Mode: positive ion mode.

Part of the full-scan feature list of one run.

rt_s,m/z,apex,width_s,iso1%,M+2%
544,130.066,1.1e5,6,-,-
544,315.127,1.1e5,7,-,-
544,147.088,9.5e4,9,-,-
546,151.048,2.9e5,12,-,-
546,130.064,2.5e5,19,-,-
546,185.032,2.3e5,9,-,-
546,337.135,1.7e5,10,-,-
547,323.094,4.9e5,25,-,-
547,477.163,3.9e5,7,-,-
547,147.064,3.5e5,9,-,-
547,686.097,3.1e5,10,-,-
547,130.070,1.9e5,23,-,-
547,130.008,1.8e5,9,-,-
547,130.031,1.7e5,20,-,-
547,331.093,1.6e5,6,-,-
547,136.112,1.5e5,12,-,-
549,130.058,4.6e5,22,-,-
549,130.035,4.0e5,10,-,-
549,85.052,3.8e5,9,-,-
549,147.058,3.2e5,12,-,-
549,147.096,2.7e5,13,-,-
549,223.048,1.4e5,18,-,-
549,113.107,1.2e5,44,-,-
550,112.039,1.2e5,26,-,-
552,73.790,3.4e5,13,-,-
552,349.074,3.3e5,19,-,-
552,376.041,2.0e5,10,-,-
552,768.120,1.6e5,16,-,-
552,172.073,1.3e5,15,-,-
555,123.055,4.4e5,15,-,-
555,130.062,3.6e5,10,-,-
555,85.052,3.4e5,9,-,-
555,147.091,3.0e5,16,-,-
555,75.031,1.9e5,19,-,-
555,80.049,1.4e5,13,-,-
555,82.065,1.2e5,13,-,-
555,437.092,1.2e5,6,-,-
555,93.021,1.0e5,29,-,-
556,144.982,4.3e5,26,-,-
556,374.130,1.7e5,16,-,-
